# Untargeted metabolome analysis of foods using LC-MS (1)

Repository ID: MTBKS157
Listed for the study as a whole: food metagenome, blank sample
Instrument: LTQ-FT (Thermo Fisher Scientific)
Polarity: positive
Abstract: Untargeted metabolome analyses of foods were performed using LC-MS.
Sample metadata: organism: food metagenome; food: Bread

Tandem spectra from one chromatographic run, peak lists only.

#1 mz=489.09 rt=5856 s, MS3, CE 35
strong (>30%): 229.027 293.152 369.202 383.253
medium (5-30%): 143.239 173.188 192.186 202.898 209.180 231.197 232.992 246.509 247.191 263.093 265.173
weak (<5%): 171.167 207.079 217.048 319.387 351.120 365.158 367.144

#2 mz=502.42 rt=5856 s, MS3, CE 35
strong (>30%): 443.284
medium (5-30%): 280.457
weak (<5%): 162.735 264.630 271.674 307.439 319.296

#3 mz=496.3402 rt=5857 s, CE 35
strong (>30%): 184.084 478.392

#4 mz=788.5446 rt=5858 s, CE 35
strong (>30%): 603.531

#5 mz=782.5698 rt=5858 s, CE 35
strong (>30%): 504.457 526.588 544.350 595.116
medium (5-30%): 314.910 378.076 496.479 599.226 731.327 769.964

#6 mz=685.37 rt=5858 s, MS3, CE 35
strong (>30%): 502.405 626.475
medium (5-30%): 262.148 503.368 641.138
weak (<5%): 264.595 415.076

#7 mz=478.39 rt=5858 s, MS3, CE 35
strong (>30%): 419.345
weak (<5%): 283.281

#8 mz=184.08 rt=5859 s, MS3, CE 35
strong (>30%): 85.905 124.891
medium (5-30%): 59.897 70.957
weak (<5%): 165.900

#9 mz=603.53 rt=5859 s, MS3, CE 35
strong (>30%): 263.233 265.141 319.382 341.500
medium (5-30%): 184.935 193.279 245.244 247.294 249.075 261.437 267.208 301.462 321.373 334.958 339.354 417.041 451.673 511.516 529.632 547.550
weak (<5%): 540.027 585.785

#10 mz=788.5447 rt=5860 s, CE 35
strong (>30%): 603.556

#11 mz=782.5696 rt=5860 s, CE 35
strong (>30%): 262.127 496.344 502.348 526.502 702.600 733.124
medium (5-30%): 331.252 439.055 491.523 500.408 599.939 647.018 664.645 724.574 740.379 765.786

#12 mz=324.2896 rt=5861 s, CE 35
strong (>30%): 245.254 263.213 268.253
medium (5-30%): 150.949 158.087 172.025 175.028 186.040 189.144 212.050 226.199 228.271 240.261 242.215
weak (<5%): 123.048 144.084 148.983 165.178 179.014 200.097 214.177 254.087

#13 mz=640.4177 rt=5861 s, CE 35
strong (>30%): 196.106 214.122 427.326 527.289 612.366
medium (5-30%): 314.283 389.464 399.308 611.650
weak (<5%): 387.232 406.703 444.979 507.495 552.402 593.838 623.876

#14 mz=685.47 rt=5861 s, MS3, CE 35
strong (>30%): 502.611 626.354
medium (5-30%): 264.297 278.259 353.246 667.642

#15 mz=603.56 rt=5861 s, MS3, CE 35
strong (>30%): 245.099 263.214 265.263 267.147 529.602
medium (5-30%): 185.201 187.301 188.755 191.216 203.090 247.194 285.468 319.230 323.684 341.240 511.610 547.583 568.024 585.715
weak (<5%): 227.160 303.225 320.954

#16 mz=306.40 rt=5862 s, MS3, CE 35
strong (>30%): 97.918 122.896 124.102 135.972 138.056 166.196 210.221 219.349 224.422 243.044 264.298 271.385 287.894 289.297 304.288
medium (5-30%): 106.830 147.093 177.141 182.261 193.914 250.321 278.561

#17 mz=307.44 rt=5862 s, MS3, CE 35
strong (>30%): 149.170 245.252
medium (5-30%): 95.005 122.890 144.854 150.912 161.168 163.416 165.082 175.285 176.926 187.124 189.223 195.180 205.522 207.368 215.339 222.842 237.454 251.108 263.171 289.309

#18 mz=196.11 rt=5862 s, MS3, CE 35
strong (>30%): 85.971 152.042 167.919 180.955
medium (5-30%): 69.135 83.929 109.009 136.251
weak (<5%): 71.882 107.863 111.971 119.120 137.242 138.804 160.036

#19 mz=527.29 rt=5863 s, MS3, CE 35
strong (>30%): 414.174
medium (5-30%): 196.076 314.210 499.151
weak (<5%): 186.074 200.268 213.930 399.190

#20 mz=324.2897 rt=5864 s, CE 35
strong (>30%): 245.257 263.292 306.341 307.309
medium (5-30%): 172.130 228.139 240.243 268.174
weak (<5%): 133.034 147.155 158.059 161.185 175.099 179.066 200.136 214.200 226.203 242.252 247.289

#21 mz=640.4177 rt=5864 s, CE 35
strong (>30%): 196.102 214.142 427.294 527.320 612.242
medium (5-30%): 389.177 445.034 621.602
weak (<5%): 186.088 267.763 314.310 399.183 553.374 622.657

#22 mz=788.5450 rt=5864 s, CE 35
strong (>30%): 603.537 604.571
weak (<5%): 690.473 691.354 771.941

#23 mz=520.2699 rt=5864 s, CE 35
strong (>30%): 489.149 502.392
medium (5-30%): 184.056 369.112
weak (<5%): 293.224 383.124

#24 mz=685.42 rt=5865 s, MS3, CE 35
strong (>30%): 626.481
medium (5-30%): 278.522 513.291 623.448 642.429
weak (<5%): 264.374

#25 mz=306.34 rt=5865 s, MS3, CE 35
strong (>30%): 146.966 168.150 196.157 236.209 271.452 288.731
medium (5-30%): 98.243 104.914 109.119 110.901 121.326 124.118 124.947 138.215 140.042 154.448 162.807 166.246 191.279 201.336 250.100 260.684

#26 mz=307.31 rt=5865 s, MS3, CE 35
strong (>30%): 245.188
medium (5-30%): 107.113 109.050 122.631 149.037 161.053 173.225 181.268 208.965 251.243 265.277 271.301 289.217
weak (<5%): 99.164 105.181 150.989 163.063 164.960 177.106 189.186 195.026 203.070

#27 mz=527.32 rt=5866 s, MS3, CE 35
strong (>30%): 196.073 414.257 499.422
medium (5-30%): 214.119 314.218 427.337
weak (<5%): 165.807

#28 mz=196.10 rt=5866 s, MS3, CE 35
strong (>30%): 85.934 152.070 167.939 180.938
medium (5-30%): 83.853 108.123 108.879 109.814 130.350 136.188 136.913 140.171 153.985
weak (<5%): 111.005 150.426

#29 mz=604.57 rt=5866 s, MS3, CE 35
strong (>30%): 168.716 247.545 265.359 266.988 268.239 319.217 341.412
medium (5-30%): 201.119 548.809

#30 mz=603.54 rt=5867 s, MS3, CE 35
strong (>30%): 245.265 265.148 267.304 319.116 321.268 341.382 415.414 529.870 547.757 550.657

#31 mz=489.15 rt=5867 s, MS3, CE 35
strong (>30%): 228.985 247.063 293.158 369.243 383.170
medium (5-30%): 167.318 202.733 207.010 209.084 225.032 232.778 265.299 365.371 366.932 487.180
weak (<5%): 156.609 165.258 168.911 172.829 175.678 192.092 263.069

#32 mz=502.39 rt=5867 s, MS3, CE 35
strong (>30%): 443.260
weak (<5%): 198.201 224.586 227.588 308.404 312.305

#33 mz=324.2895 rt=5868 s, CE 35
strong (>30%): 245.265 263.204 306.304 307.270
medium (5-30%): 200.114 240.278 268.290
weak (<5%): 123.006 132.941 149.197 157.975 161.079 171.998 175.048 179.110 186.204 189.136 198.050 212.232 226.133 242.271 247.209

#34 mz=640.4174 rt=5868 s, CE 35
strong (>30%): 196.063 214.059 427.291 527.343
medium (5-30%): 445.146 612.467 622.617
weak (<5%): 314.059 389.180 398.865 512.566 611.753 621.545

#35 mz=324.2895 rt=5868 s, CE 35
strong (>30%): 246.220 307.359 308.276
medium (5-30%): 226.234 263.226 264.226 269.258
weak (<5%): 109.058 121.023 149.136 151.892 162.038 163.116 179.198 201.206 214.266 227.182 229.262 240.202 241.208 283.312

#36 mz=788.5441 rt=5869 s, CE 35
strong (>30%): 603.663 604.649

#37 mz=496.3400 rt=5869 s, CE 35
strong (>30%): 184.003 478.408 479.427
medium (5-30%): 184.986

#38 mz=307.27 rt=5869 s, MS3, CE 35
strong (>30%): 245.285
medium (5-30%): 94.990 109.128 137.086 144.951 150.955 163.196 167.269 177.065 181.075 289.277
weak (<5%): 107.091 119.001 132.958 147.515 149.165 152.938 172.918 175.001 187.276 190.974 225.408

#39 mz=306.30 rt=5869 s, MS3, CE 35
strong (>30%): 109.835 111.919 135.154 138.984 145.118 147.143 190.838 197.446 208.475 222.396 224.236 238.158 250.256 288.165 289.313
medium (5-30%): 105.277 164.917 196.053 245.287 260.525 262.286 304.216

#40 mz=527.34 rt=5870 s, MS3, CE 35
strong (>30%): 196.136 414.282
medium (5-30%): 214.364 314.305 399.206 427.163 499.255
weak (<5%): 144.481 505.449

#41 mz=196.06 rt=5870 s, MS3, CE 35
strong (>30%): 86.009 152.055 168.193
medium (5-30%): 83.931 109.005 111.138 112.100 135.977 181.055
weak (<5%): 109.991 120.931 166.114

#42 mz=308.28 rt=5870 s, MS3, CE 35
strong (>30%): 238.317 246.336
medium (5-30%): 91.128 92.807 94.995 109.293 110.878 122.765 136.289 138.143 146.960 150.973 161.065 164.081 176.100 177.224 186.971 212.143 245.465 266.075 272.038 290.193

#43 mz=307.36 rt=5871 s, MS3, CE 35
strong (>30%): 98.080 119.054 123.944 132.272 140.230 146.961 151.222 155.096 164.751 198.300 208.061 220.202 237.071 248.914 251.227 279.526 289.280 290.472
medium (5-30%): 121.256 193.324 227.172 276.321

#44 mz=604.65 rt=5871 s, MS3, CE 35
strong (>30%): 218.168 221.109 264.161 282.820 304.910 319.837 321.295 530.452
medium (5-30%): 186.090 192.303 263.307 265.200 266.319 267.523 322.002 336.722 340.664 512.932

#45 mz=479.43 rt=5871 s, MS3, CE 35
strong (>30%): 420.298
medium (5-30%): 162.923 180.886 240.252 419.668
weak (<5%): 135.656 239.173 284.532 296.168

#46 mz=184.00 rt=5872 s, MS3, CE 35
strong (>30%): 85.992 124.825
medium (5-30%): 59.972 166.058
weak (<5%): 70.856 161.354

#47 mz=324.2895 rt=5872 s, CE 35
strong (>30%): 245.180 263.103 264.284 306.379
medium (5-30%): 149.097 150.984 172.183 175.149 179.179 190.165 198.991 200.208 214.025 215.121 217.047 226.247 227.184 240.273 241.230 242.228 243.193 269.185

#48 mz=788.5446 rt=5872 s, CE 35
strong (>30%): 603.673 604.546
weak (<5%): 690.537

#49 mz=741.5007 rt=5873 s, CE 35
strong (>30%): 640.348

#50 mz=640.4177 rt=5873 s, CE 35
strong (>30%): 196.081 214.108 427.305 428.241 527.296 528.320 613.390
medium (5-30%): 186.070 197.113 215.139 313.899 445.032 446.253 612.370 622.759
weak (<5%): 315.081 353.100 399.016 399.842 509.197 512.398 623.509

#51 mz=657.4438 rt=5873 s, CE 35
strong (>30%): 640.332

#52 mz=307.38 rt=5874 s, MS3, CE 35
strong (>30%): 95.073 97.851 121.686 123.322 134.971 148.973 151.058 163.050 173.223 215.263 223.439 227.287 235.503 243.086 245.285 289.551 290.251 305.438
medium (5-30%): 118.349 147.977 174.148 175.455

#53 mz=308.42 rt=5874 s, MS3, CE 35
strong (>30%): 246.244
medium (5-30%): 95.016 107.125 121.299 122.181 123.058 134.939 147.084 150.120 163.128 164.918 173.098 212.346 238.170 241.452 245.360 252.317 266.133 290.343
weak (<5%): 133.976 182.046 198.091

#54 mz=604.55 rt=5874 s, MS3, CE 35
strong (>30%): 204.283 247.128 263.001 264.432 266.480 267.588 319.162 325.502
medium (5-30%): 301.103 322.456

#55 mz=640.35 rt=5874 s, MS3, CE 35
strong (>30%): 196.182 214.136 427.363 527.337 612.191
medium (5-30%): 426.721 445.155
weak (<5%): 267.990 273.112 299.566 355.068 413.989 612.825 622.260

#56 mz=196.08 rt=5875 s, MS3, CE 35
strong (>30%): 85.988
medium (5-30%): 83.960 94.377 109.104 109.960 152.122 168.112 181.211
weak (<5%): 68.910 112.005 136.140 147.284

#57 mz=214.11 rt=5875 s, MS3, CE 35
strong (>30%): 186.051
medium (5-30%): 86.037

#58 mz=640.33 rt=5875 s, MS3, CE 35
strong (>30%): 196.117 214.028 427.248 527.283
medium (5-30%): 398.950 445.143 612.365
weak (<5%): 181.095 185.994 314.228 477.932 581.615

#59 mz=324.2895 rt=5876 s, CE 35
strong (>30%): 246.200 264.211 307.337
medium (5-30%): 159.137 187.208 218.230 241.203 269.166
weak (<5%): 121.152 125.920 127.912 161.150 163.930 189.039 200.222 201.070 243.293 245.131 268.249 310.773

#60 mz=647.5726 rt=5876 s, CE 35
strong (>30%): 351.283 629.534
medium (5-30%): 320.875 331.969 333.414 339.367 341.005 342.263 363.414 388.437 418.682 457.280 547.550 548.862 560.441 562.729 585.779 591.297 591.902 601.479 611.389 614.820

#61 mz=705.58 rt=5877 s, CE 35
strong (>30%): 686.556 687.589
medium (5-30%): 191.177 357.314 391.341 405.414 409.871 449.293 475.272 556.256 563.761 568.474
weak (<5%): 228.167 333.147 396.843 482.284 606.229 662.671 685.443 688.512

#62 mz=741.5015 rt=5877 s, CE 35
strong (>30%): 640.311

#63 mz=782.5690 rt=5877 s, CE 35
strong (>30%): 358.131 411.063 473.228 500.382 526.472 544.340 642.650 725.630 726.782 737.112
medium (5-30%): 262.170 263.307 429.188 491.722 502.427 521.388 523.513 601.413 666.427 679.699 682.334 695.632
